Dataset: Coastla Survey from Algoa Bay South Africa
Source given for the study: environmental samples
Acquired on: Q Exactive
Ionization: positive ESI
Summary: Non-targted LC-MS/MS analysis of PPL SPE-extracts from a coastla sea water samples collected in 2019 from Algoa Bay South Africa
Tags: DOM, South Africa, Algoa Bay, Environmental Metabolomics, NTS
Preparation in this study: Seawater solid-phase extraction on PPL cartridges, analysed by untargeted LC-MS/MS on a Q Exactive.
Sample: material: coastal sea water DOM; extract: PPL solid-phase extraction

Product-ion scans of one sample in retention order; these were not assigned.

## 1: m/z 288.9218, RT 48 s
{"peaks": {"278.8987": 38, "274.9056": 10, "260.8885": 18, "242.9069": 57, "240.9096": 13, "224.8959": 35, "220.9344": 414, "214.9125": 11, "132.9030": 15, "124.8974": 121, "102.9707": 11, "90.9771": 999, "84.9602": 67, "80.9485": 10}}

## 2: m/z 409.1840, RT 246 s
{"peaks": {"409.1888": 999, "391.1404": 143, "374.1241": 49, "373.1264": 65, "365.1527": 42, "363.1478": 44, "345.1351": 74, "301.1442": 52, "283.1312": 54, "269.1167": 46, "259.1350": 42, "259.0931": 51, "257.1180": 46, "243.1023": 59, "239.1101": 43, "229.1204": 118, "203.0521": 81, "179.0714": 43, "177.0907": 52, "175.0756": 43, "163.0760": 44, "123.0807": 67}}

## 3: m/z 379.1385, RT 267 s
{"peaks": {"379.1366": 999, "361.1733": 323, "361.1237": 429, "343.1191": 213, "315.1227": 260, "297.1481": 196, "297.1116": 219, "287.1266": 265, "273.1117": 177, "269.1172": 213, "255.1380": 254, "255.1023": 201, "241.1228": 160, "231.1020": 154, "229.1223": 149, "227.1428": 217, "227.1066": 200, "211.1115": 181, "189.0912": 155, "185.0956": 181, "173.0961": 220, "95.0494": 163}}

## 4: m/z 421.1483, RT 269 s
{"peaks": {"421.1438": 999, "403.1825": 153, "403.1384": 232, "385.1665": 140, "367.1541": 100, "357.1336": 165, "339.1234": 95, "315.1571": 106, "315.1212": 104, "313.1439": 103, "311.1269": 101, "279.1387": 124, "255.1012": 130, "253.1219": 114, "241.1229": 100, "215.1067": 98, "211.1120": 117, "175.0758": 94, "173.0963": 93, "161.0952": 94, "147.0808": 102, "135.0806": 145}}

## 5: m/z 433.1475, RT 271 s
{"peaks": {"433.1434": 999, "415.1858": 109, "415.1350": 167, "397.1648": 99, "371.1475": 118, "370.1253": 62, "369.1348": 94, "351.0852": 73, "341.1388": 67, "323.1641": 85, "281.1483": 71, "281.1166": 113, "267.1377": 68, "225.0911": 67, "215.1060": 60, "187.1126": 113, "181.0999": 67, "173.0970": 64, "147.0806": 62, "135.0807": 108, "121.1012": 66, "107.0861": 63}}

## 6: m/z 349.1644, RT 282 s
{"peaks": {"331.1568": 999, "331.1169": 834, "313.1438": 687, "313.1058": 697, "303.1249": 777, "289.1439": 451, "285.1482": 792, "285.1134": 712, "257.1545": 540, "257.1165": 564, "243.1379": 780, "243.1016": 792, "241.1236": 453, "229.1223": 567, "227.1065": 508, "225.1279": 495, "215.1067": 535, "201.0913": 447, "199.1118": 549, "187.1115": 589, "173.0963": 469, "135.0808": 532}}

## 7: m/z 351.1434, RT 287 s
{"peaks": {"351.1416": 999, "334.1309": 166, "333.1690": 187, "333.1304": 430, "315.1233": 315, "305.1393": 328, "287.1284": 395, "269.1172": 198, "245.1158": 283, "241.1216": 266, "227.1065": 277, "217.1219": 189, "215.1074": 183, "203.1075": 169, "201.1274": 197, "199.1117": 208, "187.1119": 248, "175.1118": 219, "173.0960": 167, "171.1171": 208, "157.1013": 226, "145.1016": 199}}

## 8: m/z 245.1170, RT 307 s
{"peaks": {"245.1154": 648, "227.1063": 999, "217.1219": 326, "212.0829": 205, "209.0961": 55, "203.1062": 96, "203.0701": 58, "199.1115": 221, "189.1274": 82, "185.0958": 92, "181.1013": 72, "175.0755": 62, "173.0965": 48, "171.1166": 151, "171.0803": 61, "161.0598": 99, "157.1008": 116, "156.0932": 60, "151.0387": 79, "143.0856": 96, "121.0649": 57, "111.0445": 60}}

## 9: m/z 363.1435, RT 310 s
{"peaks": {"363.1421": 999, "345.1680": 274, "345.1349": 301, "327.1556": 160, "327.1219": 138, "317.1390": 273, "301.1414": 111, "299.1644": 147, "299.1282": 311, "285.1117": 114, "281.1179": 129, "271.1334": 165, "255.1378": 111, "253.1223": 118, "239.1064": 124, "229.1222": 168, "225.1267": 118, "211.1119": 143, "173.0960": 114, "167.0699": 187, "157.1014": 109, "107.0859": 147}}

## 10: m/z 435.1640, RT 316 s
{"peaks": {"435.1625": 999, "417.1985": 134, "417.1512": 312, "399.1842": 140, "399.1398": 136, "389.1591": 131, "371.1481": 173, "325.1451": 148, "311.1278": 145, "239.1073": 126, "211.1118": 133, "199.1117": 126, "175.1120": 128, "173.0963": 210, "169.1018": 122, "163.0752": 147, "159.0807": 133, "149.0597": 124, "147.0804": 150, "145.1016": 149, "135.0807": 155, "95.0497": 133}}

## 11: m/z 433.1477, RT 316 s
{"peaks": {"415.1820": 999, "415.1361": 774, "397.1664": 503, "397.1230": 396, "389.1578": 482, "387.1412": 478, "371.1445": 419, "351.1592": 399, "341.1727": 359, "327.1591": 408, "309.1487": 406, "239.1063": 462, "215.1052": 344, "187.1114": 398, "175.0754": 373, "149.0958": 411, "149.0598": 354, "135.0803": 356, "133.1010": 381, "119.0858": 374, "109.0649": 438, "95.0498": 342}}

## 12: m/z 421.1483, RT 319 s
{"peaks": {"403.1832": 958, "403.1373": 999, "385.1647": 648, "385.1244": 399, "375.1829": 368, "367.1548": 401, "357.1699": 397, "357.1338": 403, "339.1584": 451, "339.1212": 391, "329.1393": 372, "297.1486": 507, "283.1336": 408, "269.1541": 474, "241.1206": 425, "213.1275": 436, "199.1117": 415, "135.0803": 376, "123.0808": 447, "119.0858": 421, "109.0651": 409, "107.0860": 371}}

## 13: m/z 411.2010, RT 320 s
{"peaks": {"411.1988": 999, "394.1549": 200, "376.1451": 267, "375.1801": 373, "329.1368": 190, "259.1336": 198, "249.1126": 262, "231.1381": 272, "203.1066": 205, "191.1070": 237, "187.1120": 247, "177.1270": 421, "175.1123": 231, "165.0910": 239, "137.0959": 346, "137.0597": 187, "125.0600": 473, "123.0809": 219, "123.0442": 249, "121.1013": 303, "109.1015": 186, "109.0651": 212}}

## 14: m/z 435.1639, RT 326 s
{"peaks": {"435.1577": 999, "417.1971": 94, "417.1490": 233, "399.1825": 130, "389.1587": 118, "371.1480": 160, "355.1528": 92, "353.1388": 106, "343.1541": 98, "325.1424": 113, "311.1263": 115, "283.1330": 135, "269.1176": 91, "243.1014": 94, "237.1278": 102, "227.1069": 112, "189.0909": 121, "175.1116": 120, "173.0959": 109, "163.0748": 104, "123.0807": 106, "119.0857": 100}}

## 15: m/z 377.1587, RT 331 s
{"peaks": {"377.1579": 999, "359.1854": 107, "359.1492": 371, "341.1376": 153, "331.1544": 226, "317.1382": 106, "313.1436": 312, "299.1281": 116, "295.1335": 151, "285.1486": 117, "271.1334": 131, "269.1540": 95, "267.1382": 129, "257.1173": 94, "253.1235": 96, "243.1372": 97, "243.1025": 90, "229.1227": 124, "225.1268": 152, "213.1281": 98, "157.1011": 94, "123.0808": 89}}

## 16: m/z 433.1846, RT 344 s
{"peaks": {"415.1786": 999, "415.1337": 649, "397.1641": 512, "387.1836": 385, "387.1420": 531, "379.1512": 384, "371.1861": 407, "369.1707": 653, "351.1588": 643, "323.1635": 383, "309.1479": 385, "285.1120": 396, "281.1494": 502, "279.1376": 410, "253.1196": 494, "189.0910": 446, "187.1125": 476, "185.0963": 422, "173.0959": 604, "135.0806": 652, "119.0858": 544, "109.0653": 541}}

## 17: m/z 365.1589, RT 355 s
{"peaks": {"365.1575": 999, "347.1853": 307, "347.1483": 554, "329.1743": 215, "329.1379": 326, "319.1544": 360, "301.1793": 233, "301.1428": 412, "287.1281": 204, "283.1685": 209, "273.1485": 208, "259.1326": 302, "255.1361": 259, "241.1230": 204, "231.1381": 239, "213.1269": 269, "203.1069": 199, "187.1124": 228, "175.1118": 199, "159.1172": 220, "121.1014": 359, "119.0857": 263}}

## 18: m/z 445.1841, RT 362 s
{"peaks": {"427.2160": 515, "427.1371": 983, "409.1634": 764, "399.1817": 999, "381.1696": 582, "339.1588": 674, "293.1523": 586, "201.0908": 460, "189.0925": 477, "187.1107": 473, "175.1117": 590, "175.0758": 491, "161.0961": 504, "149.0964": 452, "147.0804": 534, "145.1013": 596, "137.0601": 634, "135.0802": 521, "123.0808": 458, "119.0857": 569, "109.0652": 594, "107.0858": 522}}

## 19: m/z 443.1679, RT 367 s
{"peaks": {"443.1645": 999, "425.1972": 119, "425.1544": 78, "408.1730": 72, "397.2056": 62, "337.1770": 75, "295.1336": 58, "225.1287": 57, "215.1070": 70, "193.1240": 52, "173.0962": 66, "163.1122": 50, "161.0958": 65, "159.1166": 65, "153.0913": 52, "147.0808": 63, "145.1010": 50, "137.0962": 58, "133.0650": 50, "125.0602": 50, "109.0651": 65, "93.0704": 74}}

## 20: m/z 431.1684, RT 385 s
{"peaks": {"431.1643": 999, "413.1985": 143, "413.1590": 153, "395.1860": 109, "385.1598": 76, "371.1472": 59, "369.1676": 74, "367.1910": 81, "367.1516": 80, "349.1791": 88, "321.1855": 59, "283.1336": 71, "203.1064": 58, "191.1068": 63, "177.0911": 88, "173.0965": 78, "159.1165": 59, "159.0807": 74, "135.0805": 70, "119.0855": 58, "107.0859": 92, "93.0704": 83}}

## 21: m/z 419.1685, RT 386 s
{"peaks": {"419.1651": 999, "401.2043": 219, "401.1502": 233, "383.1857": 164, "373.1629": 130, "357.1685": 110, "355.1905": 143, "355.1526": 102, "337.1431": 83, "295.1342": 82, "281.1542": 91, "253.1226": 82, "199.1122": 103, "171.1166": 88, "161.0961": 94, "147.0809": 81, "135.0808": 98, "133.1012": 97, "123.0810": 82, "121.1013": 82, "107.0859": 139, "95.0496": 87}}

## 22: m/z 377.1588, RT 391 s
{"peaks": {"377.1559": 999, "359.1847": 340, "359.1476": 411, "341.1752": 241, "341.1370": 222, "331.1910": 148, "331.1539": 262, "317.1745": 173, "313.1798": 137, "313.1436": 319, "303.1586": 192, "299.1263": 139, "285.1486": 302, "271.1327": 222, "257.1531": 174, "243.1368": 167, "229.1222": 410, "211.1115": 162, "183.1173": 143, "173.0964": 153, "119.0854": 144, "95.0860": 145}}

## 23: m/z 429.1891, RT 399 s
{"peaks": {"411.1810": 999, "411.1369": 818, "385.2044": 598, "385.1607": 723, "367.1882": 665, "365.2134": 481, "365.1750": 807, "323.1638": 492, "312.6702": 505, "311.1631": 508, "299.1269": 538, "197.0962": 537, "185.1318": 697, "175.0752": 484, "159.1174": 480, "145.1000": 485, "143.0853": 540, "137.0595": 511, "133.1015": 547, "119.0857": 646, "107.0858": 503, "95.0857": 503}}

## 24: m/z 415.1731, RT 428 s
{"peaks": {"415.1685": 999, "397.2022": 135, "397.1632": 141, "379.1519": 93, "371.1840": 71, "351.1589": 72, "327.1591": 70, "323.1995": 76, "323.1656": 64, "281.1516": 61, "173.0959": 90, "161.0957": 70, "151.0760": 67, "147.1163": 71, "145.1015": 77, "135.0802": 71, "123.0813": 64, "121.1014": 65, "107.0860": 90, "105.0703": 78, "95.0861": 94, "93.0706": 65}}

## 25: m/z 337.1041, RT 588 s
{"peaks": {"337.1048": 999, "319.2253": 49, "304.0570": 29, "140.0155": 34, "135.0802": 38, "115.0030": 35, "111.0803": 32, "95.0858": 59, "93.0500": 27, "83.0496": 31, "80.9482": 80}}

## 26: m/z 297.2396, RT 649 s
{"peaks": {"297.2403": 999, "283.0305": 140, "281.0507": 57, "279.2316": 83, "255.0084": 55, "176.0390": 46, "158.9760": 75, "123.1168": 45, "109.1018": 63, "95.0859": 73, "90.9770": 45, "83.0860": 58, "81.0704": 56}}
